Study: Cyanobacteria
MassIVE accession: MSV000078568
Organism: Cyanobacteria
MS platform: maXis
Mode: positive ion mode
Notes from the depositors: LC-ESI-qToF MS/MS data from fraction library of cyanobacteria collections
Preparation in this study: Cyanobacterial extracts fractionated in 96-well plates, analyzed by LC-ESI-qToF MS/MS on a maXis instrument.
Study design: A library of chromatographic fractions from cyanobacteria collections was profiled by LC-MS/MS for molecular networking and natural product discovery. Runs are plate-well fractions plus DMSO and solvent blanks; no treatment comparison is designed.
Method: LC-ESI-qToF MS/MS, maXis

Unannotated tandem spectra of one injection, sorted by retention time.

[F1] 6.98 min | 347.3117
 Peak m/z    height
-------------------
  345.241        27
  345.204        14
  330.213        15
  329.205        36
  302.179        16
  301.178        85
  300.132         9
  289.175         9
  262.151        16
  261.145       100
  260.172        18
  259.166        12
  252.133        20
  249.143        17
  238.149         9
  237.143        12
  236.136        10
  221.143        22
  221.115        27
  220.177        11
  220.142        81
  197.082         9
  189.161         9
  144.063        10
  133.061        42
  111.079         9
  102.867         9
  101.047        10

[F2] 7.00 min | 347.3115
 Peak m/z    height
-------------------
  345.242         8
  345.208        12
  345.171         6
  343.914         5
  329.203        17
  305.211         8
  302.183         6
  301.177        24
  290.222         7
  289.215        11
  263.166         6
  262.149        23
  261.145       100
  260.175         7
  249.146        10
  237.140         5
  233.150         5
  231.135         9
  222.149         5
  221.115        15
  220.142        34
  191.186         7
  166.087         5
  163.113         5
  145.097         5
  133.061        14
  108.940         5
  100.083         6

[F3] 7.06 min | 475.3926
 Peak m/z    height
-------------------
  473.315         6
  472.251         6
  458.260         6
  446.189         9
  445.188        12
  444.183       100
  435.096         6
  433.160         6
  413.231         6
  409.056         8
  407.255         8
  366.170         7
  356.113         6
  355.112        38
  342.057         6
  337.165         5
  279.197        13
  261.079         6
  226.948         5
  224.909         8
  219.060        12
  215.149        11
  191.068         6
  175.073         8
  161.127         5
  157.083         6
  135.117         7
  124.952         6

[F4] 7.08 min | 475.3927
 Peak m/z    height
-------------------
  473.339         4
  473.302         3
  472.005         3
  470.221         2
  461.465         3
  446.186         3
  445.188        32
  444.276         3
  444.185       100
  430.233         2
  399.272         2
  359.220         2
  356.111         8
  355.109        35
  332.051         2
  289.064         3
  277.200         2
  267.240         2
  257.217         2
  219.061         7
  179.067         2
  175.077         3
  121.101         2

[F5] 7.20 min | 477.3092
 Peak m/z    height
-------------------
  475.330         6
  475.268        27
  474.342         5
  447.184         5
  446.186        11
  445.188        45
  444.184        78
  380.870         5
  379.164         5
  371.217         5
  368.913         5
  358.121         8
  357.106        18
  356.114        24
  355.733         5
  355.109       100
  351.181         5
  348.843         5
  347.681         6
  347.162         7
  319.138         7
  249.175         5
  244.172         6
  213.053         5
  194.771         6
  184.065         5
  176.000         5
  148.050         5

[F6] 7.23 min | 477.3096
 Peak m/z    height
-------------------
  475.267         5
  447.188         4
  446.185         8
  445.189        22
  444.184        66
  358.108         3
  357.108         7
  356.114        22
  355.108       100

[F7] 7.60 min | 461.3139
 Peak m/z    height
-------------------
  459.330         8
  458.175         5
  454.172         6
  449.317         6
  429.206         5
  427.279         6
  417.111         5
  410.344         5
  370.868         6
  359.129         5
  358.124        12
  357.115        26
  356.810         6
  356.117       100
  349.999         8
  340.132        12
  339.136         8
  305.906         6
  293.211         5
  288.912         7
  262.805         5
  260.941         6
  260.100         6
  251.065         9
  243.942         6
  231.188         5
  186.975         5
  181.019         6

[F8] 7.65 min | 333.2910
 Peak m/z    height
-------------------
  331.223       100
  327.236         6
  322.720         6
  321.214        11
  315.261         6
  301.220         6
  284.895         7
  283.201         5
  281.143         8
  263.124        10
  262.148         6
  254.934         7
  246.138         6
  238.227         6
  237.184         6
  235.208         8
  235.126         5
  234.126         6
  233.112        22
  227.152         5
  220.101        10
  189.161         8
  179.106         7
  178.096        11
  178.054         6
  159.082         5
  129.988         6
  107.012         5

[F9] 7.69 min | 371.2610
 Peak m/z    height
-------------------
  364.159         7
  362.736         8
  347.184         5
  340.689         6
  331.037         5
  328.151         7
  327.244         5
  313.166         7
  305.169         5
  294.212        22
  293.209       100
  274.191         8
  246.060         5
  245.121         6
  243.216         6
  229.160         6
  210.903         6
  180.995         7
  167.140         6
  164.080        16
  162.968         5
  159.970         6
  149.098         5
  147.045         6
  141.960         9
  141.053         6
  136.118         7
  123.117         6

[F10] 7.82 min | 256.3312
 Peak m/z    height
-------------------
  232.980        57
  229.088        51
  219.136        80
  212.986        48
  204.105        54
  203.032        72
  198.911        47
  195.908        52
  193.131        47
  188.027        63
  187.052        60
  175.149        48
  169.007        48
  167.918        64
  163.148        58
  158.959        49
  144.133        63
  140.157        51
  130.118        48
  128.952        53
  119.961        62
  109.098       100
  105.077        48
  102.092        95
  101.861        49
   79.928        57
   56.890        49
   53.047        49

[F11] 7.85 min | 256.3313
 Peak m/z    height
-------------------
  236.936        86
  234.964        71
  232.925        77
  232.024        68
  228.047        71
  227.275        89
  224.154        71
  219.207        89
  213.913        70
  213.035        73
  209.044       100
  207.172        84
  195.911        71
  193.886        71
  179.141        80
  160.960        75
  154.954        77
  152.145        75
  150.047        95
  144.137        86
  132.993        68
  125.130        70
  123.117        71
  114.100        79
  112.989        80
  103.104        77
  102.090        93
   53.947        66

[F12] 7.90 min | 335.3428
 Peak m/z    height
-------------------
  333.267        38
  333.199       100
  332.219        40
  326.334        52
  302.121        43
  298.274        43
  289.213        51
  287.209        67
  266.762        48
  257.143        76
  254.283        49
  246.207        61
  241.240        59
  239.014        43
  235.129        62
  233.114        45
  224.879        49
  216.093        51
  215.035        44
  197.197        73
  194.122        57
  175.138        49
  147.076        60
   99.102        57

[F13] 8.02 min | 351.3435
 Peak m/z    height
-------------------
  349.233         9
  349.179        16
  340.135         6
  334.236         8
  333.241        19
  331.316         6
  327.152         7
  307.146         5
  279.224         8
  277.172         9
  267.159         6
  261.221         5
  250.150        13
  249.145       100
  237.142         8
  225.070         5
  223.127         5
  221.191         5
  220.925         5
  208.143        18
  179.105         9
  177.124         7
  165.084         5
  153.134         6
  150.110         5
  149.094        14
  139.153         5
  125.059         5

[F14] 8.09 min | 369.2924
 Peak m/z    height
-------------------
  367.165        22
  345.235        25
  338.163        32
  337.173        17
  331.671        24
  327.232        27
  313.173        27
  299.195        25
  299.150        25
  292.154        25
  281.145       100
  265.141        27
  264.125        34
  263.127        49
  260.083        28
  237.181        30
  227.131        35
  217.194        26
  200.982        27
  197.080        29
  179.067        27
  147.008        26

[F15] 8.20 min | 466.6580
 Peak m/z    height
-------------------
  464.300        46
  463.480        48
  460.811        47
  425.200        46
  406.208        57
  398.803        44
  373.182        82
  369.149        60
  335.877        52
  297.134        56
  268.161        56
  257.115        54
  243.287        54
  242.283       100
  195.914        72

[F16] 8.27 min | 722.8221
 Peak m/z    height
-------------------
  720.363        36
  719.596        47
  683.066        41
  639.118        39
  566.897        40
  539.295        39
  503.053        37
  487.427        65
  486.412       100
  477.128        34
  462.398        41
  461.402        58
  460.396        40
  458.384        33
  442.347        35
  442.180        37
  425.135        34
  392.869        40
  387.175        35
  378.300        42
  377.263        39
  368.935        33
  307.228        63
  255.070        41
  226.948        44
  193.117        38
  192.112        41
  132.084        34

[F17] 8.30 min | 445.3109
 Peak m/z    height
-------------------
  443.321        67
  443.176        89
  442.195        69
  425.221        60
  413.292        60
  408.783        58
  408.275       100
  405.274        51
  389.178        51
  383.722        52
  383.159        75
  378.962        64
  366.143        69
  348.133        64
  334.897        51
  314.178        56
  308.232        56
  307.223        51
  295.247        63
  293.182        77
  288.926        58
  283.262        63
  260.887        53
  233.107        71
  221.191        77
  187.016        66
  173.103        62
   90.971        52

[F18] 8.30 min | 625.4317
 Peak m/z    height
-------------------
  608.297        27
  566.244        54
  565.244        36
  547.224        35
  539.264        77
  538.255        90
  537.244        50
  526.261        33
  523.238        35
  521.252        79
  509.241        34
  508.207        38
  504.251        34
  503.237        36
  494.262        62
  493.219        56
  467.234        43
  466.232       100
  465.225        35
  452.218        40
  451.212        72
  422.253        40
  420.234        40
  352.248        29
  314.957        31
  237.104        26
  226.951        40
  211.123        29

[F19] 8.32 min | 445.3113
 Peak m/z    height
-------------------
  442.299        74
  419.410        51
  410.397        51
  407.833        71
  407.207        63
  399.109        63
  397.211       100
  386.690        62
  367.187        70
  365.283        49
  359.250        52
  340.137        70
  337.213        53
  318.215        52
  310.317        63
  308.225        49
  307.237        58
  304.203        63
  289.924        82
  238.902        62
  232.073        53
  230.074        52
  194.935        60
  183.111        60
  165.129        60
  146.091        64
  143.086        51
   91.051        55

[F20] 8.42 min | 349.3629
 Peak m/z    height
-------------------
  347.253        75
  347.174       100
  327.765        69
  317.746        55
  304.824        43
  303.227        74
  301.222        44
  286.223        48
  283.094        49
  271.246        48
  259.202        44
  249.144        62
  235.126        52
  228.901        42
  221.110       100
  220.931        49
  209.111        49
  208.141        45
  203.057        45
  194.935        42
  179.102        49
  155.110        45
  132.091        55
  125.094        54
  124.051        45
  109.027        53
  105.036        53
   89.977        45

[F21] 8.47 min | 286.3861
 Peak m/z    height
-------------------
  284.330        25
  284.293        45
  268.302        20
  247.059        15
  235.129        19
  234.120        15
  230.091        16
  220.935        16
  207.173       100
  190.167        35
  189.160        61
  172.141        17
  165.163        18
  165.121        24
  163.174        16
  161.131        21
  160.062        15
  157.118        19
  149.137        17
  144.092        14
  143.105        20
  135.119        18
  133.100        29
  123.116        27
  115.080        19
  105.072        18
  103.073        16
   62.899        14

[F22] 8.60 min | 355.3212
 Peak m/z    height
-------------------
  353.260        42
  353.212        46
  348.238        54
  339.369        40
  331.302        30
  331.228        29
  327.272        38
  317.197        37
  313.249       100
  313.210        27
  299.148        45
  292.907        41
  289.901        50
  279.268        36
  259.315        36
  257.160        41
  248.184        38
  220.934        38
  109.104        42
   44.985        54

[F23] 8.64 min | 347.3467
 Peak m/z    height
-------------------
  345.239        48
  345.172        53
  338.167        58
  331.139        86
  327.176        73
  326.265        84
  307.282        66
  305.715        92
  301.230        70
  289.237        56
  288.243        70
  287.116        67
  279.906        84
  251.193        61
  249.147        66
  247.229        69
  247.207        84
  241.119        56
  239.234        70
  235.132        59
  220.940        66
  218.213        59
  212.162        58
  210.904        56
  181.049        80
  166.123       100
  149.134        62

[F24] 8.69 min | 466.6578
 Peak m/z    height
-------------------
  463.446        72
  451.272        77
  441.281        61
  437.710        72
  425.139        65
  421.344        65
  409.261        70
  401.154        63
  335.866        68
  306.125        86
  300.687        88
  283.208        75
  273.005        63
  266.018        63
  250.997        84
  243.290        95
  242.280       100
  240.264        63
  223.018        72
  217.188        63
  195.816        95

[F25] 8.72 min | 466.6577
 Peak m/z    height
-------------------
  464.525        44
  464.422        59
  463.295        42
  462.809        45
  453.353        62
  450.349        42
  443.230        42
  438.268        55
  427.352        46
  413.498        54
  410.251        53
  397.238        56
  367.156        45
  294.007        44
  285.096        47
  264.916        48
  263.196        42
  253.908        43
  242.284       100
  221.188        52
  220.934        49
  219.092        49
  207.103        61
  158.964        57
  135.057        52
  105.070        53
   91.053        46
   86.910        41

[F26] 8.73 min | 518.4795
 Peak m/z    height
-------------------
  516.343       100
  515.353        79
  515.286        81
  496.314        62
  470.190        62
  462.281        72
  447.185        53
  437.206        60
  419.147        49
  407.214        60
  387.210        56
  349.140        54
  307.243        60
  293.840        62
  289.142        52
  236.131        52
  226.954        66
  158.965        76

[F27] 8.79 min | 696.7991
 Peak m/z    height
-------------------
  694.038        21
  683.407        18
  682.996        21
  655.327        18
  614.270        18
  561.745        22
  492.880        17
  489.895        19
  487.445        17
  487.401        18
  486.874        17
  473.273        17
  461.402        49
  460.397       100
  446.384        18
  446.286        19
  424.902        19
  416.092        17
  403.945        18
  394.863        18
  384.323        20
  375.693        24
  313.272        17
  272.917        18
  220.937        20
  190.087        19
  133.097        19
  100.107        18

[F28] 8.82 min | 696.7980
 Peak m/z    height
-------------------
  694.507        18
  693.474        21
  693.391        24
  692.885        22
  692.576        18
  654.370        17
  627.408        19
  462.408        21
  461.461        18
  461.400        43
  460.397       100
  447.893        18
  445.253        20
  424.900        52
  410.151        17
  399.153        20
  373.275        18
  365.207        17
  361.211        19
  348.278        19
  288.926        23
  284.878        18
  226.951        38
  218.919        17
  147.079        18
  144.102        18
  141.070        23
  131.100        19

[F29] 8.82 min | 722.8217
 Peak m/z    height
-------------------
  720.603        26
  720.575        19
  719.672        33
  719.605        27
  718.586        19
  667.454        17
  660.788        17
  632.520        19
  573.406        19
  561.533        17
  523.336        19
  494.349        17
  487.411        32
  486.415        41
  472.412        26
  462.402        18
  461.400        39
  460.399       100
  458.380        25
  425.295        20
  337.886        17
  319.152        19
  313.270        21
  301.185        19
  243.933        16
  226.952        19
  109.104        19
  109.029        19

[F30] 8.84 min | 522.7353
 Peak m/z    height
-------------------
  520.576        91
  490.300        66
  489.305        62
  464.908        57
  457.315        53
  456.856        54
  441.072        51
  433.984        57
  404.910        57
  392.136        51
  390.160        58
  385.169        59
  383.332        65
  361.316        53
  302.914        51
  282.870        49
  278.062        66
  270.321       100
  267.282        53
  267.139        91
  263.183        51
  193.086        66
  183.065        56
  177.158        61
  167.011        72
  152.074        78
  109.067        66
  107.091        48

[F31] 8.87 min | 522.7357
 Peak m/z    height
-------------------
  520.223        48
  519.846        51
  519.331        70
  509.428        52
  501.854        66
  481.301        55
  479.134        48
  445.097        55
  437.191       100
  410.172        47
  394.247        64
  392.097        63
  371.171        52
  362.198        60
  351.226        48
  347.766        53
  347.262        52
  333.940        48
  323.203        58
  309.144        55
  279.105        49
  269.117        54
  250.856        49
  247.129        49
  225.139        59
  223.173        82
  185.130        47
  160.035        65

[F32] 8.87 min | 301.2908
 Peak m/z    height
-------------------
  299.338        23
  285.174        47
  283.175        27
  282.165        28
  276.262        57
  259.250        24
  258.274        47
  258.248       100
  257.245        26
  251.114        40
  250.128        27
  243.132        32
  241.246        28
  240.240        23
  233.117        24
  232.977        23
  230.225        34
  229.208        26
  228.110        26
  225.017        25
  215.059        28
  212.235        34
  197.023        32
  193.031        30
  182.159        30
  163.993        23
  129.092        26
  127.074        30

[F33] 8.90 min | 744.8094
 Peak m/z    height
-------------------
  709.379         6
  685.534         7
  672.578        12
  671.575        23
  670.577        36
  661.522         9
  659.548        23
  658.545        45
  657.540       100
  640.457         7
  635.662         6
  609.392         6
  608.400         7
  597.388         7
  504.191         7
  486.418        14
  469.248         8
  399.200         6
  393.287         6
  361.312        11
  358.176         6
  301.219         7
  285.174         6
  250.131         6
  200.080         6
  187.095         6
  184.075         6
  122.950         6

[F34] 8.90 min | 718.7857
 Peak m/z    height
-------------------
  716.185         8
  715.440         9
  660.527         9
  647.403         9
  646.555        11
  645.567        19
  644.557        46
  635.537        10
  634.523         8
  633.522        13
  632.529        43
  631.528       100
  581.026         9
  571.535         8
  487.421         8
  486.416        15
  472.405         8
  461.399        22
  460.397        77
  458.377         8
  448.270        10
  441.310         9
  379.155         8
  369.302         9
  321.702         8
  236.149        14
  209.096         9
   97.096         8

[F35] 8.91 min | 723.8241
 Peak m/z    height
-------------------
  720.601         9
  720.459        10
  685.425         9
  664.553         8
  646.566        10
  645.558        13
  633.523        14
  624.381         7
  497.303        11
  490.359         8
  487.417        20
  486.413        53
  463.437         8
  461.402        38
  460.398       100
  455.445         8
  369.153         7
  369.069         7
  338.233         8
  327.798         7
  313.276        14
  311.258         7
  309.214         7
  301.209         7
  236.148         7
  200.122         7
  144.113         8
  116.957         7

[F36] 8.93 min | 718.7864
 Peak m/z    height
-------------------
  715.440         8
  690.456         8
  659.522         9
  648.425         9
  646.559        11
  645.556        22
  644.555        65
  634.526        11
  633.907         7
  633.526        18
  632.527        42
  631.529       100
  554.440         7
  487.419        11
  486.417        25
  480.419         7
  461.400        16
  460.399        69
  458.381        15
  439.248        10
  406.392         8
  406.356         7
  394.764         8
  305.283         7
  187.071         7
  161.058         8
  148.195         8
  107.993         7

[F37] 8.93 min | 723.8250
 Peak m/z    height
-------------------
  721.615         9
  721.474        36
  720.603        28
  719.593        13
  691.414         9
  685.434        14
  658.151         9
  646.556        19
  633.530        20
  632.527        12
  564.332        10
  497.680        12
  497.310        12
  490.388        10
  487.413        11
  486.413        51
  480.364        17
  472.387        13
  469.274        13
  462.409         9
  461.402        63
  460.399       100
  442.397        10
  392.328         9
  365.256         8
  301.184         9
  236.164        10
  145.954        11

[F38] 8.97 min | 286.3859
 Peak m/z    height
-------------------
  284.293       100
  275.008        18
  271.049        17
  268.300        60
  266.860        19
  244.976        29
  220.932        29
  216.920        20
  207.172        28
  190.175        22
  189.164        22
  189.131        19
  174.959        19
  172.019        17
  161.139        18
  123.117        21
  122.952        26
  119.085        33
  101.083        23
   87.951        19

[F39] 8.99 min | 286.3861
 Peak m/z    height
-------------------
  284.330        22
  284.294       100
  284.147        18
  283.292        14
  282.211        18
  277.899        16
  268.300        39
  265.730        15
  258.108        17
  247.163        15
  226.146        13
  220.932        23
  220.806        17
  217.100        14
  215.885        14
  207.144        13
  201.080        13
  189.167        28
  158.030        16
  150.057        17
  149.134        15
  149.098        15
  143.882        18
  143.143        14
  121.108        16
  119.086        16
  112.979        14
   92.109        18

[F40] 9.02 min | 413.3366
 Peak m/z    height
-------------------
  411.311        25
  411.268        22
  411.188        23
  395.251        27
  371.160        61
  362.771        27
  359.202        29
  359.171        22
  341.226        30
  337.250        22
  336.289        23
  328.245        25
  319.362        27
  310.156        23
  303.260        23
  302.246        25
  301.211       100
  301.172        23
  300.146        30
  299.092        22
  296.946        22
  289.183        22
  279.870        22
  265.201        30
  223.095        23
  197.024        22
  172.120        23
  157.803        30

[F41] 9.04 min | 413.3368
 Peak m/z    height
-------------------
  411.352        65
  409.768        63
  395.662        77
  389.143        62
  387.241        66
  374.960        76
  373.161        66
  371.170        76
  370.856        68
  370.201        65
  366.200        68
  351.829        63
  347.009        70
  343.151        62
  323.664        65
  302.211        72
  301.217       100
  270.045        63
  269.192        68
  238.998        61
  230.085        74
  218.980        62
  214.181        68
  202.126        62
  162.983        62
  153.841        74
  114.068        61
  100.073        66

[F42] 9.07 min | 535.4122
 Peak m/z    height
-------------------
  517.258        32
  507.275       100
  506.224        24
  487.457        23
  478.228        22
  463.274        34
  448.267        23
  448.227        26
  447.216        69
  436.256        61
  435.249        30
  433.227        63
  421.180        22
  420.185        22
  405.207        29
  371.143        29
  332.265        23
  323.858        22
  296.126        23
  282.279        23
  280.112        24
  271.315        31
  264.142        27
  249.144        32
  234.099        22
  209.032        22
  191.145        25
  134.171        23

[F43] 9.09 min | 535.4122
 Peak m/z    height
-------------------
  533.828        63
  533.355        55
  532.850        78
  508.275        52
  507.271        89
  506.224        58
  503.807        68
  495.300        53
  464.290        55
  461.232        95
  456.261        60
  455.500        56
  450.275        60
  448.223        53
  447.762        78
  447.219        56
  447.190        56
  436.252        93
  435.249        90
  434.247        68
  433.864        71
  433.225        67
  341.306        58
  335.855        56
  327.182        51
  283.265       100
  265.260        51
  213.172        56

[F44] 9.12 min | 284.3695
 Peak m/z    height
-------------------
  279.194        45
  268.298       100
  267.195        50
  265.252        86
  264.120        54
  257.247        46
  248.248        57
  244.981        54
  243.852        77
  241.227        52
  239.232        59
  215.053        46
  207.172        50
  205.190        47
  180.182        53
  177.179        60
  172.152        44
  165.160        95
  160.130        52
  139.111        51
  125.129        55
  113.099        63
  111.116        81
  111.084        57
  109.008        50
  107.086        46
   97.979        69
   97.099        44

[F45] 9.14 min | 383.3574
 Peak m/z    height
-------------------
  381.247        35
  366.337        39
  360.250        34
  359.201        44
  354.833        32
  346.157        48
  341.130        44
  334.894        34
  332.221        40
  331.215       100
  330.198        34
  325.715        35
  322.231        33
  318.214        38
  313.203        52
  307.865        35
  303.267        33
  296.198        60
  295.194        67
  294.724        41
  238.832        42
  233.229        44
  216.113        45
  215.088        34
  189.065        44
  141.162        42
  137.058        32
  136.937        44

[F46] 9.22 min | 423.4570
 Peak m/z    height
-------------------
  421.227        24
  403.209        26
  371.320        35
  348.263        32
  347.264        24
  341.200        44
  332.215        31
  331.210        51
  313.202       100
  313.163        37
  295.193        31
  288.923        41
  265.065        37
  258.885        35
  179.070        28
  141.089        40
  131.048        32

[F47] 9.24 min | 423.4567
 Peak m/z    height
-------------------
  421.326        34
  421.248        32
  420.315        39
  380.851        34
  380.385        36
  359.214        35
  357.138        33
  347.243        41
  337.184        43
  321.139        36
  314.202        39
  313.205        69
  295.194       100
  294.117        37
  289.176        40
  288.919        34
  279.870        40
  268.888        33
  220.934        71
  211.065        37
  184.892        42

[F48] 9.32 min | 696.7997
 Peak m/z    height
-------------------
  677.510        12
  676.490        12
  664.927        12
  619.556        14
  577.324        14
  536.591        12
  486.409        14
  463.407        11
  462.398        12
  461.402        44
  460.397       100
  458.380        11
  437.219        13
  428.889        11
  424.901        23
  397.112        12
  389.869        13
  381.259        11
  368.190        11
  311.289        18
  307.132        12
  226.949        15
  217.194        11
  215.102        15
  178.047        14
  162.121        16
  161.091        13
  154.066        11

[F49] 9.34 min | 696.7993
 Peak m/z    height
-------------------
  693.508        16
  662.072        17
  651.177        15
  607.831        16
  528.729        14
  473.406        15
  462.410        15
  461.410        35
  460.399       100
  458.388        17
  455.284        16
  454.367        20
  447.383        24
  446.389        22
  442.381        18
  420.899        13
  386.373        14
  369.333        14
  353.223        18
  311.303        14
  290.043        16
  288.919        14
  226.946        14
  224.918        15
  220.934        16
  200.996        14
  178.007        14
  156.145        17

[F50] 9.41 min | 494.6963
 Peak m/z    height
-------------------
  492.550        37
  492.346        27
  479.351        23
  475.070        32
  473.921        26
  473.857        23
  462.375        23
  455.279        36
  455.124        28
  430.922        26
  427.151        23
  426.140        24
  424.347        24
  424.183        24
  417.046        26
  389.151        25
  385.241        25
  381.799        23
  376.282        24
  365.131        23
  362.927        26
  357.928        29
  288.925       100
  226.951        83
  220.931        23
  158.962        28
  150.057        32
   67.024        26

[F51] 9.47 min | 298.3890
 Peak m/z    height
-------------------
  259.132         6
  258.269         8
  257.270        26
  256.264       100
  252.876         6
  251.199         7
  208.940         6
  184.886         8
  150.054         6
  112.885         6
